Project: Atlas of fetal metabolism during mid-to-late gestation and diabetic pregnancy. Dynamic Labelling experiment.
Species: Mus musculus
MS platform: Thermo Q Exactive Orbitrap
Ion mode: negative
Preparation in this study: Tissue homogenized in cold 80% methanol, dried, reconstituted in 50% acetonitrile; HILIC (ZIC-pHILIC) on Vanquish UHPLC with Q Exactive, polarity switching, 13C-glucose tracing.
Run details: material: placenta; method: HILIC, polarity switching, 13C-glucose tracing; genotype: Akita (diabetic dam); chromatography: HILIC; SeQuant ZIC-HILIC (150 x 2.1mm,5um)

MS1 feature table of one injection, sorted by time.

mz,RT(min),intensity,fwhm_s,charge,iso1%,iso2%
131.0447,6.80,2.6e6,12,1,4,-
167.0424,6.80,2.0e6,19,1,4,-
130.0495,6.80,1.7e6,19,1,5,6
313.1119,6.80,7.8e5,12,1,11,-
113.0342,6.80,6.6e5,12,-,-,-
239.0761,6.80,4.8e5,12,-,-,-
218.0658,6.80,4.1e5,16,-,-,-
114.0182,6.80,3.5e5,12,-,-,-
165.0178,6.80,3.3e5,12,-,-,-
427.1244,6.80,3.1e5,19,1,18,-
385.1448,6.80,3.0e5,9,-,-,-
324.0924,6.85,2.7e7,15,1,12,2
145.0604,6.85,2.7e7,19,1,6,1
540.0516,6.85,6.1e6,15,1,17,4
662.0994,6.85,5.7e6,15,1,24,6
116.0338,6.85,1.9e6,15,-,-,-
236.0764,6.85,1.3e6,15,-,-,-
215.0315,6.85,8.4e5,19,1,9,30
186.0394,6.85,6.5e5,15,-,-,-
325.1238,6.85,6.1e5,15,1,14,-
321.1291,6.85,5.7e5,31,1,12,-
346.0736,6.85,5.4e5,15,-,-,-
333.0580,6.85,3.8e5,15,-,-,-
226.0321,6.85,3.6e5,15,-,-,-
125.0341,6.85,3.1e5,19,-,-,-
562.0335,6.85,2.9e5,15,1,16,-
73.5677,6.85,2.7e5,15,-,-,-
684.0815,6.85,2.6e5,12,1,22,-
492.1426,6.85,2.4e5,12,-,-,-
286.0593,6.90,5.8e6,12,1,8,5
166.0165,6.90,1.6e6,12,1,5,-
108.0110,6.90,1.3e6,15,-,-,-
161.0440,6.90,7.1e5,15,-,-,-
288.0749,6.90,2.7e5,9,-,-,-
170.9955,6.90,2.2e5,28,-,-,-
449.1066,6.90,2.1e5,9,-,-,-
306.0754,6.95,5.3e6,12,1,10,4
188.0551,6.95,2.0e6,12,1,7,-
328.0572,6.95,3.3e5,12,-,-,-
231.0611,7.01,3.5e5,15,-,-,-
383.0986,7.01,3.0e5,21,1,16,-
146.0443,7.06,8.8e7,12,1,6,1
128.0339,7.06,2.1e7,15,1,5,-
102.0546,7.06,1.4e7,12,1,4,-
88.0389,7.06,8.3e6,18,1,3,-
168.0264,7.06,3.4e6,15,1,5,-
315.0797,7.06,1.7e6,12,1,12,-
337.0618,7.06,3.8e5,12,-,-,-
402.1630,7.06,3.8e5,15,-,-,-
425.1290,7.06,3.3e5,15,-,-,-
147.0416,7.06,3.1e5,15,-,-,-
314.0959,7.06,3.0e5,15,-,-,-
171.0050,7.10,2.2e7,18,1,3,-
256.0946,7.10,5.5e6,18,1,8,1
197.0207,7.10,4.4e6,18,1,6,1
318.0947,7.10,4.3e6,18,1,10,2
403.1471,7.10,2.3e6,15,1,15,-
226.0473,7.10,9.6e5,18,1,6,-
192.9870,7.10,8.2e5,18,-,-,-
152.9943,7.10,7.3e5,18,-,-,-
366.1074,7.10,6.7e5,24,-,-,-
299.0959,7.10,6.5e5,12,-,-,-
428.1074,7.10,4.0e5,15,1,15,-
261.0719,7.10,3.6e5,12,-,-,-
379.0674,7.10,2.7e5,24,1,15,-
181.0257,7.10,2.6e5,18,-,-,-
793.1685,7.10,2.5e5,12,1,29,-
146.0368,7.10,2.2e5,15,-,-,-
397.0777,7.10,2.2e5,21,1,22,-
302.0999,7.10,2.0e5,18,-,-,-
88.0390,7.16,9.1e6,21,1,3,-
387.1636,7.16,3.1e6,15,1,13,-
367.1037,7.16,2.8e6,24,1,13,-
130.0607,7.16,2.7e6,12,1,4,-
242.0788,7.16,1.6e6,18,1,8,-
152.0426,7.16,7.3e5,15,-,-,-
113.0229,7.16,5.1e5,50,1,7,-
283.1125,7.16,4.7e5,12,-,-,-
85.0280,7.16,3.7e5,37,-,-,-
267.0713,7.16,3.6e5,18,1,13,-
485.1821,7.16,3.3e5,12,-,-,-
328.1154,7.16,3.1e5,18,-,-,-
296.0369,7.16,3.0e5,18,-,-,-
179.0547,7.16,2.8e5,37,-,-,-
310.1245,7.16,2.5e5,15,-,-,-
71.0124,7.16,2.2e5,46,-,-,-
324.0568,7.16,2.1e5,15,-,-,-
247.0925,7.16,2.1e5,28,-,-,-
125.0165,7.20,8.9e6,15,1,5,4
94.9792,7.20,2.7e6,57,-,-,-
98.0056,7.20,2.7e6,15,1,3,4
147.0284,7.20,2.0e6,24,1,7,-
110.9838,7.20,2.0e6,12,-,-,-
78.9576,7.20,1.7e6,19,-,-,-
191.0184,7.20,1.7e6,46,1,6,-
129.0179,7.20,1.6e6,37,1,4,-
87.0073,7.20,1.5e6,30,1,3,-
228.0800,7.20,1.2e6,15,1,10,-
104.0339,7.20,5.3e5,31,-,-,-
112.0502,7.20,4.8e5,18,-,-,-
368.0868,7.20,4.1e5,12,-,-,-
111.0073,7.20,3.4e5,30,-,-,-
169.0063,7.20,3.3e5,15,-,-,-
217.0817,7.20,2.7e5,15,-,-,-
209.0290,7.20,2.2e5,59,-,-,-
307.1137,7.26,2.6e5,27,-,-,-
247.0384,7.31,3.2e5,13,-,-,-
132.0243,7.31,2.2e5,28,-,-,-
174.0394,7.36,1.9e7,15,1,6,1
128.0339,7.36,5.4e6,12,-,-,-
96.9682,7.36,3.3e6,9,-,-,-
115.0022,7.36,2.2e6,12,1,4,-
130.0496,7.36,2.1e6,15,1,5,2
154.0107,7.36,1.5e6,12,1,4,-
133.0321,7.36,1.5e6,16,1,14,-
114.0182,7.36,1.4e6,15,1,4,-
287.0488,7.36,1.3e6,12,1,8,-
301.0643,7.36,1.1e6,12,1,11,-
160.0600,7.36,5.1e5,16,1,6,-
156.0287,7.36,3.8e5,15,-,-,-
272.0533,7.36,2.6e5,15,-,-,-
132.0236,7.36,2.2e5,12,-,-,-
323.0462,7.36,2.1e5,12,-,-,-
214.0474,7.46,8.6e6,25,1,5,1
166.0530,7.46,1.8e6,31,-,-,-
236.0294,7.46,3.3e5,22,-,-,-
273.0373,7.51,7.0e6,15,1,8,2
78.9576,7.51,1.5e6,13,-,-,-
112.0390,7.51,1.2e6,16,1,4,-
295.0190,7.51,2.5e5,12,-,-,-
190.0167,7.51,2.3e5,16,-,-,-
168.0417,7.51,2.2e5,28,-,-,-
96.9682,7.57,4.4e6,16,-,-,-
182.0574,7.57,2.8e6,25,1,5,1
300.0480,7.57,8.9e5,22,1,9,-
244.0581,7.57,7.0e5,25,1,6,-
122.9838,7.57,3.9e5,25,-,-,-
74.0233,7.57,2.8e5,25,-,-,-
337.0771,7.62,2.1e5,16,1,11,-
171.0051,7.67,4.3e6,26,1,3,-
334.1245,7.67,1.3e6,22,1,12,2
274.1037,7.73,3.5e5,23,-,-,-
236.0765,7.73,3.3e5,19,-,-,-
211.0001,7.73,2.3e5,26,-,-,-
166.0279,7.78,2.5e6,16,-,-,-
131.0812,7.78,1.1e6,16,1,5,-
558.0622,7.78,6.9e5,20,1,19,4
174.0870,7.78,4.6e5,16,-,-,-
147.0285,7.83,6.3e6,16,1,5,1
129.0179,7.83,3.0e6,16,1,4,1
428.0249,7.83,2.0e6,20,1,12,3
487.0983,7.83,1.9e6,20,1,15,3
172.9566,7.83,4.7e5,20,-,-,-
154.9459,7.83,3.7e5,20,-,-,-
298.0228,7.83,3.3e5,23,1,9,-
429.0565,7.83,2.4e5,20,1,15,-
103.0386,7.83,2.3e5,13,-,-,-
509.0799,7.83,2.2e5,20,1,16,-
117.0179,7.89,3.7e6,13,1,3,-
323.0275,7.89,3.4e6,23,1,10,2
280.1029,7.89,4.0e5,16,1,11,-
73.0281,7.89,3.4e5,13,-,-,-
294.0486,7.89,2.5e5,23,-,-,-
99.0073,7.89,2.0e5,16,-,-,-
78.9576,7.94,1.3e6,13,-,-,-
210.0274,7.94,1.2e6,20,1,4,-
232.0094,7.94,3.9e5,17,-,-,-
190.0167,7.94,2.1e5,16,-,-,-
278.0331,7.94,2.0e5,13,-,-,-
628.0539,8.00,9.0e5,17,1,20,5
168.9894,8.00,7.6e5,23,-,-,-
233.0768,8.00,7.5e5,23,1,9,-
650.0360,8.00,2.5e5,13,-,-,-
258.0375,8.00,2.0e5,20,-,-,-
606.0722,8.05,1.3e7,23,1,20,5
302.5326,8.05,2.6e6,20,2,18,-
94.9792,8.05,2.6e6,17,-,-,-
101.0230,8.05,8.4e5,26,1,4,-
145.0128,8.05,7.0e5,17,1,5,-
563.0663,8.05,3.6e5,20,1,16,-
494.0453,8.05,3.1e5,23,1,15,-
111.0185,8.05,2.9e5,23,-,-,-
251.0027,8.05,2.8e5,20,-,-,-
243.0265,8.05,2.6e5,20,-,-,-
290.0873,8.05,2.4e5,20,-,-,-
140.0103,8.11,1.4e7,10,-,-,-
613.1377,8.11,2.7e6,20,1,22,6
193.0341,8.11,3.3e5,33,1,8,-
260.0880,8.11,2.1e5,26,1,11,-
78.9576,8.17,5.7e6,23,-,-,-
482.1263,8.17,5.9e5,17,1,16,-
219.0611,8.17,3.3e5,17,-,-,-
426.0208,8.22,7.1e6,20,1,11,-
303.0119,8.22,1.1e6,20,1,4,-
134.0458,8.22,5.0e5,23,1,5,-
346.0545,8.22,4.2e5,20,1,11,-
217.9880,8.22,3.2e5,20,-,-,-
295.9655,8.22,3.1e5,17,-,-,-
314.0178,8.22,2.7e5,27,1,10,-
448.0026,8.22,2.6e5,20,1,13,-
